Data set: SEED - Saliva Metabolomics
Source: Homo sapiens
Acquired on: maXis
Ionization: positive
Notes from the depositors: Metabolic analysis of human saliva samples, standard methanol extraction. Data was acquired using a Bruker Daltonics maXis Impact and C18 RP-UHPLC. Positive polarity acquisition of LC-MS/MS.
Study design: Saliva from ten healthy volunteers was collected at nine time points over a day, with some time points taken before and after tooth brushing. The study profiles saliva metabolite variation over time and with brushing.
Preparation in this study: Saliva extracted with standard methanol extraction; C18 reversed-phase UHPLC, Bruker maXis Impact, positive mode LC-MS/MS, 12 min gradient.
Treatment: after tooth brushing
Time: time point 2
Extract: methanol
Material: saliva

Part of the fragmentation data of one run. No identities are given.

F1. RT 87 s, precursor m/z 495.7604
127.0867|1.00
155.0819|0.88
244.1301|0.34
226.1183|0.30
128.0883|0.20
418.7182|0.16
156.0848|0.16
419.2183|0.15
479.2328|0.14
70.0658|0.14
454.2454|0.13
195.1130|0.13
370.2008|0.11
198.1224|0.10
467.2440|0.10
252.1347|0.09
341.1761|0.07
365.1656|0.07
271.1529|0.07
357.1813|0.07
457.2551|0.06
340.1632|0.06
98.0595|0.06
283.1386|0.06
150.0575|0.06
364.1787|0.06

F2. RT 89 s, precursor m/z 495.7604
127.0871|1.00
155.0822|0.80
70.0662|0.33
244.1308|0.28
418.7228|0.17
226.1197|0.16
128.0904|0.10
454.2407|0.09
479.2399|0.09
195.1140|0.08
283.1434|0.08
382.1899|0.08
156.0841|0.07
323.1767|0.07
198.1256|0.06
252.1373|0.06
370.1975|0.06
462.2108|0.06
227.1212|0.06
115.0857|0.06
467.2480|0.05
126.0561|0.05
147.0771|0.05
419.2270|0.04
169.0586|0.04
370.6957|0.04
113.0708|0.04
365.1595|0.04

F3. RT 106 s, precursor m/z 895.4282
895.4261|1.00
652.3049|0.24
565.2733|0.12
244.1313|0.11
653.3074|0.08
635.2851|0.07
155.0827|0.07
634.2971|0.06
380.1910|0.06
878.4109|0.05
741.3477|0.04
331.1605|0.04
877.4100|0.04
127.0873|0.04
566.2766|0.04
269.1619|0.04
508.2514|0.04
454.2406|0.04
548.2425|0.04
516.2386|0.03
838.4039|0.03
437.2168|0.03
541.2697|0.03
323.1725|0.03
549.2507|0.02
441.2122|0.02
742.3564|0.02
636.2974|0.02

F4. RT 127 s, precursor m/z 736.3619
736.3592|1.00
110.0722|0.23
257.1258|0.15
663.3263|0.14
599.2985|0.14
727.8472|0.14
197.1035|0.14
258.1096|0.12
585.3013|0.11
728.3495|0.11
728.8520|0.10
214.1306|0.09
663.8321|0.08
608.3129|0.07
585.7999|0.07
607.8060|0.07
412.1934|0.07
664.3250|0.06
526.2415|0.06
496.2661|0.06
275.1349|0.05
266.1257|0.05
599.7991|0.05
241.0841|0.04
649.8228|0.04
586.2999|0.04
636.2983|0.04
600.2982|0.03

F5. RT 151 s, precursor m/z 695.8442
244.1298|1.00
147.0770|0.21
331.1610|0.18
271.1523|0.15
245.1330|0.14
695.8447|0.09
496.2616|0.08
553.2825|0.07
227.1031|0.07
185.0931|0.06
157.0971|0.05
130.0498|0.04
70.0661|0.04
650.3369|0.04
226.1196|0.04
317.1600|0.04
325.6751|0.03
525.2902|0.03

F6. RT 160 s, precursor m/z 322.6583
110.0716|1.00
83.0611|0.13
231.1231|0.11
176.1174|0.10
225.1000|0.08
179.0947|0.08
93.0440|0.08
277.1408|0.07
111.0739|0.06
136.0773|0.06
202.1070|0.05
148.0858|0.05
182.0845|0.05
155.0912|0.05
134.0722|0.05
207.0852|0.04
176.0824|0.04
84.0816|0.04
129.1040|0.04
298.1407|0.04
239.1135|0.04
156.0769|0.03
180.0805|0.03
112.0863|0.03
228.9802|0.03
123.0504|0.03
152.0844|0.03
194.0972|0.03

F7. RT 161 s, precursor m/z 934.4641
934.4642|1.00
244.1300|0.46
155.0822|0.39
127.0870|0.27
331.1624|0.14
856.9247|0.12
857.4288|0.10
252.1355|0.09
812.4045|0.07
147.0766|0.07
747.3895|0.06
857.9294|0.05
245.1332|0.04
812.9050|0.04
925.4539|0.04
70.0666|0.04
925.9545|0.03
156.0843|0.03
838.4049|0.03
813.4046|0.03
803.8934|0.03
858.4277|0.03
477.2491|0.03
332.1614|0.03
128.0899|0.02
748.3926|0.02
185.0931|0.02
768.8828|0.02

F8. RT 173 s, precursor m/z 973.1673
155.0820|1.00
127.0871|0.55
244.1295|0.54
973.1691|0.47
252.1348|0.43
349.1863|0.21
921.8130|0.14
922.1431|0.14
921.4727|0.14
331.1623|0.13
195.1135|0.12
922.4788|0.11
126.0553|0.10
156.0850|0.10
245.1322|0.08
224.1397|0.08
70.0667|0.07
167.1194|0.06
477.2830|0.06
380.2308|0.06
253.1370|0.06
350.1902|0.06
147.0779|0.05
128.0892|0.05
889.4597|0.04
922.8105|0.04
332.1632|0.04
446.2393|0.04

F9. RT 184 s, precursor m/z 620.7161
540.0067|1.00
477.9926|0.38
558.0190|0.33
86.0971|0.26
393.9700|0.23
475.9952|0.20
245.0774|0.20
413.9748|0.15
409.1717|0.14
455.9907|0.13
455.1767|0.13
340.1530|0.12
331.9535|0.12
328.1171|0.12
201.1225|0.11
351.9602|0.11
360.1031|0.11
299.0865|0.10
415.9779|0.10
217.0822|0.10
541.0083|0.10
438.2360|0.10
294.1427|0.09
301.1517|0.09
345.1421|0.09
323.1718|0.09
427.1821|0.09
312.1552|0.08

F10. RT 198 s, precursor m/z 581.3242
279.1340|1.00
327.2150|0.45
309.6898|0.36
261.1641|0.34
70.0660|0.23
280.1382|0.21
214.1300|0.18
310.1909|0.18
197.1037|0.13
358.2162|0.11
213.1391|0.11
295.6949|0.10
247.1673|0.10
195.1134|0.09
424.2657|0.09
529.3121|0.09
358.7168|0.07
266.1515|0.07
199.1409|0.07
328.2191|0.07
299.2203|0.06
544.2751|0.06
406.7444|0.06
335.2070|0.05
521.3217|0.05
363.2024|0.05
557.3110|0.05
432.2615|0.05

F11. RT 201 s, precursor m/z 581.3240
279.1335|1.00
309.6912|0.40
261.1627|0.34
327.2161|0.34
358.2160|0.27
280.1372|0.18
310.1902|0.18
70.0666|0.16
214.1307|0.15
195.1144|0.14
213.1386|0.12
197.1033|0.11
358.7151|0.10
266.1555|0.09
299.2198|0.09
529.3120|0.08
247.1673|0.08
424.2622|0.08
309.1896|0.08
335.2078|0.07
295.6956|0.07
407.2422|0.06
530.3184|0.06
521.3196|0.06
432.2623|0.06
363.2045|0.05
126.0557|0.05
544.2753|0.05

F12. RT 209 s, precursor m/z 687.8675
687.8671|1.00
480.2816|0.17
229.1561|0.10
631.3256|0.06
383.2300|0.05
268.1404|0.05
631.8242|0.05
481.2835|0.05
618.3119|0.05
496.7545|0.04
434.2330|0.04
70.0656|0.03
252.1344|0.02
632.3300|0.02
155.0819|0.02
448.2301|0.02
497.2573|0.02
434.7335|0.02
286.1767|0.02
536.2941|0.02
325.1650|0.02
574.2996|0.02
425.7191|0.01
358.1852|0.01
440.2303|0.01
578.3153|0.01
318.1729|0.01
367.1991|0.01

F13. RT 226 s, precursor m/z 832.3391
229.1542|1.00
230.1582|0.20
583.2325|0.12
183.1507|0.09
797.3317|0.09
541.2332|0.08
272.1751|0.07
698.2597|0.07
226.1223|0.05
454.1879|0.04
359.1220|0.04
409.1787|0.04
640.2997|0.04
226.0862|0.04
187.1109|0.04
442.1536|0.04
292.1309|0.04
86.0961|0.04
639.1930|0.04
340.1563|0.03
389.1783|0.03
680.2593|0.03
635.0132|0.03
436.1812|0.03
135.0034|0.03
542.2216|0.03

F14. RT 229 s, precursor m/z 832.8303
229.1552|1.00
230.1566|0.14
187.1088|0.13
455.1799|0.10
272.1728|0.08
541.2236|0.07
245.0770|0.05
699.2444|0.05
640.2933|0.04
136.0771|0.04
584.2227|0.04
272.1235|0.04
656.2479|0.04
215.1050|0.04
70.0655|0.04
673.0396|0.04
442.1573|0.03
635.0065|0.03
755.3133|0.03
616.6738|0.03

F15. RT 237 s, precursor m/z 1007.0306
1007.0293|1.00
585.3066|0.06
263.1388|0.04
586.3043|0.03
323.1714|0.03
875.4637|0.02
1005.4705|0.02
861.9622|0.02
226.1219|0.01
268.1406|0.01
861.4603|0.01
126.0580|0.01
875.9705|0.01
665.3638|0.01
144.0662|0.01
878.4314|0.01
1003.7932|0.01
394.2101|0.01
933.4957|0.01
488.2510|0.01
998.5089|0.01
998.0174|0.01
324.1762|0.01
374.1693|0.01
212.1423|0.01
358.1111|0.01
763.4128|0.01
1003.4581|0.01

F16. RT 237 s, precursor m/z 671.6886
263.1391|1.00
664.8643|0.22
264.1428|0.21
212.1393|0.20
573.7927|0.19
70.0666|0.16
665.3698|0.16
323.1743|0.15
136.0761|0.12
574.2972|0.10
665.8655|0.09
434.2729|0.09
166.0873|0.09
183.1484|0.08
226.1202|0.08
574.7931|0.07
115.0875|0.07
496.7486|0.06
268.1430|0.06
295.1801|0.06
586.3085|0.05
155.0811|0.05
376.1882|0.05
473.2396|0.05
195.1174|0.05
181.0992|0.05
622.3285|0.05
167.1161|0.04

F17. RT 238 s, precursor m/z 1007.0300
1007.0293|1.00
585.3073|0.07
263.1398|0.04
1005.4690|0.03
586.3005|0.03
226.1182|0.03
323.1772|0.03
268.1420|0.02
136.0755|0.02
389.1881|0.02
878.4333|0.02
714.3729|0.02
325.1644|0.02
665.3662|0.02
933.9943|0.02
305.1580|0.02
70.0653|0.01
244.1285|0.01
166.0856|0.01
1005.2364|0.01
587.3110|0.01
700.8901|0.01
440.2175|0.01
358.1192|0.01
373.1917|0.01
1004.9586|0.01
811.4373|0.01
875.4547|0.01

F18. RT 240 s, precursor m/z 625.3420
622.0294|1.00
623.0314|0.22
540.0079|0.12
338.2021|0.07
386.7276|0.06
120.0813|0.06
438.2373|0.06
226.1186|0.06
558.0155|0.05
233.1301|0.05
195.1120|0.05
116.0717|0.04
155.0821|0.04
324.2050|0.04
477.9935|0.04
330.1889|0.03
393.9697|0.03
387.2279|0.03
70.0657|0.03
126.0561|0.03

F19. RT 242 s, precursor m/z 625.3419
622.0292|1.00
623.0316|0.28
540.0063|0.14
455.9898|0.04
558.0189|0.04
415.9742|0.04
393.9706|0.03
477.9905|0.03

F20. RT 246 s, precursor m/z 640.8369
263.1389|1.00
323.1726|0.27
264.1412|0.25
136.0747|0.24
533.3101|0.19
252.1358|0.16
70.0657|0.16
505.3117|0.13
408.2634|0.11
195.1143|0.11
226.1196|0.11
233.1273|0.11
324.1751|0.09
295.1815|0.08
213.1387|0.08
436.2540|0.08
217.1324|0.07
212.1394|0.07
338.2294|0.06
434.2795|0.06
129.1023|0.06
415.1958|0.06
169.0983|0.06
625.3290|0.06
166.0872|0.05
261.1228|0.05
366.2107|0.05
585.3002|0.05

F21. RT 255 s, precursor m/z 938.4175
441.3067|1.00
211.1441|0.68
310.2127|0.61
183.1493|0.42
231.1702|0.41
583.2359|0.26
442.3120|0.24
698.2679|0.22
454.1930|0.18
541.2224|0.16
797.3363|0.12
232.1750|0.10
443.3188|0.09
72.0822|0.09
344.2584|0.08
639.2007|0.08
244.0930|0.08
212.1490|0.08
409.1693|0.08
442.1563|0.08
455.1880|0.08
213.1572|0.07
282.2192|0.07
70.0649|0.07
681.2419|0.07
540.1345|0.06
412.1851|0.06
640.2941|0.06

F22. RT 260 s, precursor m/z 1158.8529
279.1341|1.00
1158.8566|0.54
280.1385|0.19
1080.0759|0.13
1079.5667|0.11
835.4344|0.10
544.2794|0.10
982.5240|0.09
875.9652|0.08
983.0267|0.07
641.3262|0.07
934.4967|0.07
875.4526|0.06
195.1133|0.06
1080.5776|0.06
983.5321|0.06
818.4299|0.06
933.9987|0.06
885.9676|0.06
126.0555|0.05
817.7561|0.05
818.0965|0.05
662.3610|0.05
784.7413|0.05
850.4451|0.05
935.0035|0.05
545.2766|0.05
1091.0679|0.04

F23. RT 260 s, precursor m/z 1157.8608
279.1346|1.00
280.1377|0.24
544.2776|0.13
1080.0741|0.13
1079.5735|0.10
875.9655|0.10
983.0300|0.10
1080.5778|0.09
875.4635|0.09
983.5297|0.08
835.4346|0.08
818.0981|0.07
982.5275|0.07
195.1138|0.07
641.3310|0.06
1081.0833|0.06
934.4963|0.06
70.0652|0.06
885.9708|0.06
837.4478|0.05
850.4453|0.05
933.9983|0.05
167.1185|0.05
662.8616|0.05
836.4436|0.04
217.1381|0.04
818.4345|0.04
662.3640|0.04

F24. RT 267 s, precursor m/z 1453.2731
729.3936|1.00
730.3961|0.48
535.2881|0.41
632.3407|0.27
438.2354|0.23
614.3300|0.14
731.3990|0.14
536.2910|0.13
633.3441|0.12
876.4608|0.11
1259.3353|0.08
1259.6681|0.07
877.4653|0.07
439.2380|0.06
1259.0020|0.06
615.3328|0.06
420.2257|0.06
1260.0061|0.05
341.1830|0.05
226.1188|0.05
517.2780|0.04
1444.7677|0.04
264.1712|0.04
1449.5199|0.04
732.3934|0.03
1445.4376|0.03
537.2939|0.03
195.1131|0.03

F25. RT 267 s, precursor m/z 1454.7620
729.3931|1.00
1454.7635|0.46
730.3967|0.43
535.2881|0.37
632.3403|0.25
438.2353|0.22
614.3285|0.13
876.4614|0.12
731.3987|0.12
536.2908|0.11
633.3441|0.11
1259.3341|0.09
1258.9993|0.07
1259.6714|0.07
877.4667|0.06
439.2395|0.06
341.1837|0.05
615.3314|0.05
1260.0048|0.05
420.2256|0.05
1449.2687|0.04
1449.0171|0.04
517.2792|0.04
1167.0052|0.04
1448.7626|0.04
1449.5188|0.04
1444.7710|0.04
1166.8037|0.03

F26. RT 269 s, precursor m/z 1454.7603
729.3932|1.00
1454.7622|0.47
730.3954|0.45
535.2881|0.39
632.3408|0.25
438.2359|0.22
614.3298|0.15
731.3986|0.13
876.4628|0.12
536.2911|0.12
633.3425|0.10
1259.3357|0.09
1259.0020|0.07
877.4656|0.06
1259.6699|0.06
420.2241|0.06
439.2390|0.06
615.3329|0.06
1449.0205|0.05
517.2767|0.05
1449.2644|0.05
1444.7676|0.04
1448.7650|0.04
341.1833|0.04
1260.0057|0.04
1449.5146|0.04
264.1716|0.04
226.1194|0.03

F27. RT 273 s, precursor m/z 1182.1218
729.3925|1.00
535.2881|0.62
438.2357|0.51
730.3930|0.49
632.3388|0.45
1121.5895|0.44
1121.9216|0.30
614.3270|0.27
195.1125|0.26
1122.2572|0.24
339.2027|0.24
1024.5245|0.22
661.3657|0.22
323.1729|0.22
1121.2577|0.21
662.3688|0.20
536.2899|0.20
633.3416|0.18
126.0552|0.17
731.3922|0.17
876.4617|0.16
341.1839|0.15
226.1191|0.14
167.1188|0.14
1122.5870|0.14
1025.5300|0.14
268.1661|0.14
517.2787|0.14

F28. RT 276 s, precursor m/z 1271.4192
729.3928|1.00
696.3715|0.59
535.2882|0.55
1121.5887|0.44
1121.9235|0.43
730.3963|0.43
438.2354|0.35
632.3395|0.33
1122.2573|0.30
697.3737|0.24
1024.5275|0.23
614.3305|0.22
1121.2563|0.22
1018.5347|0.20
536.2893|0.18
1122.5918|0.17
860.4483|0.17
860.9490|0.16
195.1133|0.16
1025.5300|0.14
1056.8864|0.14
1057.2203|0.13
633.3430|0.12
302.1503|0.12
1019.5360|0.12
702.3625|0.12
876.4601|0.11
126.0553|0.11

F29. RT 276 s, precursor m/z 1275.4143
729.3919|1.00
1121.9242|0.98
1121.5892|0.88
696.3710|0.86
1122.2567|0.85
535.2875|0.53
730.3949|0.48
438.2359|0.45
1122.5897|0.43
697.3763|0.41
1121.2583|0.36
1024.5260|0.34
1057.2236|0.34
632.3390|0.33
195.1138|0.30
1018.5359|0.29
1056.8864|0.29
126.0555|0.25
1275.4020|0.25
1057.5526|0.24
860.9452|0.23
614.3309|0.23
233.1291|0.23
1025.5312|0.23
1019.5338|0.21
860.4443|0.20
1122.9260|0.18
302.1509|0.18

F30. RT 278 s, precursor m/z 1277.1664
729.3932|1.00
696.3710|0.91
1121.9219|0.73
1121.5917|0.71
1122.2616|0.53
535.2904|0.50
1121.2566|0.42
730.3953|0.41
697.3751|0.41
438.2348|0.38
1122.5908|0.38
1275.4110|0.36
632.3406|0.35
1275.6613|0.31
1018.5380|0.29
1024.5323|0.27
1275.1566|0.26
233.1301|0.25
1056.8857|0.24
614.3308|0.23
1277.1608|0.23
860.9515|0.22
195.1135|0.22
126.0550|0.22
811.4138|0.21
1126.9136|0.20
860.4438|0.19
1057.2239|0.19

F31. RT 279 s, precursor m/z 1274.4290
729.3930|1.00
696.3716|0.81
1121.9247|0.76
1121.5905|0.71
535.2884|0.56
1122.2617|0.48
438.2360|0.46
730.3956|0.46
1121.2555|0.42
632.3405|0.39
697.3730|0.34
1122.5967|0.32
195.1139|0.30
1024.5247|0.28
614.3314|0.25
126.0554|0.25
1018.5355|0.25
1056.8856|0.25
1057.2236|0.22
1025.5302|0.20
536.2904|0.18
860.4467|0.18
860.9484|0.18
1019.5394|0.16
167.1176|0.16
302.1510|0.16
861.4476|0.16
233.1287|0.15

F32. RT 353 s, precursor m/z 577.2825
311.1267|1.00
142.9390|0.22
312.1302|0.18
313.1265|0.05
329.1385|0.04

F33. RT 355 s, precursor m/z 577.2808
311.1267|1.00
142.9388|0.28
312.1304|0.16
313.1257|0.07
329.1368|0.04

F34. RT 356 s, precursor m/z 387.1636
136.9221|1.00
154.9324|0.64
172.9430|0.45
341.1317|0.29
190.9545|0.23
305.1095|0.17
323.1210|0.14
359.1419|0.08
342.1352|0.05
324.1232|0.04
225.1508|0.04
192.8797|0.04
344.8760|0.03
306.1153|0.03
138.9185|0.03
243.1642|0.03

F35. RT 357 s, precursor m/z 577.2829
311.1273|1.00
142.9390|0.23
312.1300|0.17
313.1232|0.05
329.1388|0.04

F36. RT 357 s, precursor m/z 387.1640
136.9225|1.00
154.9327|0.60
172.9433|0.46
341.1306|0.28
190.9535|0.22
323.1221|0.19
305.1092|0.18
359.1422|0.07
192.8775|0.05
243.1618|0.04
156.9301|0.04
324.1242|0.04

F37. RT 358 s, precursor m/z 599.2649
311.1270|1.00
142.9386|0.19
312.1291|0.16
313.1247|0.12
599.2664|0.06
329.1383|0.05

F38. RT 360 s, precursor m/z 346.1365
136.9220|1.00
154.9325|0.74
190.9538|0.39
172.9435|0.34
341.1264|0.10
323.1189|0.06
138.9186|0.05
305.1134|0.05
261.1695|0.05
120.9268|0.04
192.9542|0.04
243.1631|0.04
156.9324|0.04
208.9640|0.04
192.8799|0.03
174.9386|0.03

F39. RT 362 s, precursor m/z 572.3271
311.1264|1.00
289.1454|0.41
120.9576|0.30
142.9390|0.15
290.1510|0.04
184.0693|0.04
329.1294|0.03
291.1459|0.03

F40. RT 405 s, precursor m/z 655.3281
339.1582|1.00
340.1612|0.23
142.9392|0.13
341.1559|0.11
655.3271|0.10
357.1677|0.04

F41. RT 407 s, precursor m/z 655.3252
339.1591|1.00
340.1618|0.26
142.9385|0.15
655.3232|0.10
341.1575|0.10
357.1733|0.05

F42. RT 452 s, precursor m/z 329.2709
184.0738|1.00
124.9998|0.32
264.2701|0.25
236.2344|0.23
86.0974|0.19
98.9858|0.08
185.0763|0.06
265.2710|0.06
96.0782|0.05
67.0561|0.04

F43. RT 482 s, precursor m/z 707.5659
564.5355|1.00
184.0738|0.84
566.5493|0.66
565.5365|0.42
340.2933|0.38
567.5527|0.29
339.2891|0.25
341.2973|0.21
185.0772|0.10
186.0782|0.07
365.2633|0.06
364.2623|0.05
322.3100|0.04
568.5547|0.04
267.2319|0.04
267.2868|0.04
280.2728|0.04
548.5386|0.04
563.5321|0.04
298.3102|0.04
342.3002|0.03
366.2667|0.03
279.2667|0.03

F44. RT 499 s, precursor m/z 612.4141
612.4121|1.00
184.0740|0.38
609.4726|0.14
104.1084|0.11
185.0786|0.08
125.0006|0.07
426.3978|0.07
425.4011|0.06
447.2796|0.05
505.3294|0.05
105.1121|0.05
86.0959|0.04

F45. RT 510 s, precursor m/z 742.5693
184.0739|1.00
605.5505|0.38
606.5560|0.11
600.5322|0.07
185.0775|0.04
599.5029|0.04
560.5009|0.04
684.4939|0.03

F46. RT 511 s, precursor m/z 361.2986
184.0739|1.00
185.0784|0.16
124.9995|0.16
71.0741|0.07
86.0937|0.05
186.0777|0.05

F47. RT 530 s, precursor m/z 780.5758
184.0740|1.00
146.9822|0.15
389.3056|0.15
721.4771|0.06
597.4857|0.06
390.3099|0.04
599.5032|0.04
723.4907|0.04
86.0971|0.03

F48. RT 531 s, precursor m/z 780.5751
184.0739|1.00
146.9825|0.18
389.3050|0.16
721.4778|0.10
597.4855|0.09
390.3097|0.05
722.4832|0.05
599.4995|0.05
598.4894|0.05
575.5063|0.04
392.2937|0.04
723.4904|0.04

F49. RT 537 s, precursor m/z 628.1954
355.0714|1.00
223.0641|0.58
285.0109|0.47
299.0622|0.44
356.0712|0.37
225.0437|0.27
359.0298|0.27
281.0533|0.24
267.0006|0.24
371.1016|0.19
357.0669|0.18
300.0638|0.15
286.0099|0.14
341.0190|0.13
224.0646|0.13
73.0479|0.12
149.0454|0.11
207.0331|0.10
360.0298|0.08
429.0906|0.08
282.0556|0.07
301.0600|0.07
372.1032|0.07
287.0091|0.06
297.0823|0.05
226.0429|0.05
342.0214|0.05
167.0585|0.04

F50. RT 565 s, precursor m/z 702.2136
355.0702|1.00
184.0738|0.54
299.0623|0.43
223.0637|0.43
359.0294|0.40
563.5396|0.36
356.0712|0.36
285.0101|0.28
341.0194|0.23
281.0512|0.23
371.1009|0.22
429.0886|0.22
357.0686|0.19
225.0444|0.15
267.0001|0.15
300.0624|0.13
360.0299|0.10
564.5435|0.10
149.0448|0.09
430.0904|0.09
224.0654|0.09
297.0828|0.09
73.0480|0.08
342.0185|0.08
286.0099|0.08
372.1021|0.07
339.2886|0.07
700.6604|0.06

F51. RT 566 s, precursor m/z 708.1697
708.1691|1.00
184.0739|0.62
564.5417|0.33
563.5394|0.30
357.0680|0.17
356.0696|0.12
358.0691|0.11
565.5449|0.08
355.0711|0.07
360.0289|0.06
299.0631|0.06
225.0605|0.06
301.0607|0.05
223.0627|0.05
164.0096|0.05
308.2986|0.05
224.0639|0.04
185.0758|0.04
361.0257|0.04
523.4734|0.04
85.1024|0.04
566.5533|0.04
373.0987|0.04
300.0649|0.03
343.0156|0.03
431.0820|0.03
207.0337|0.03
359.0676|0.03
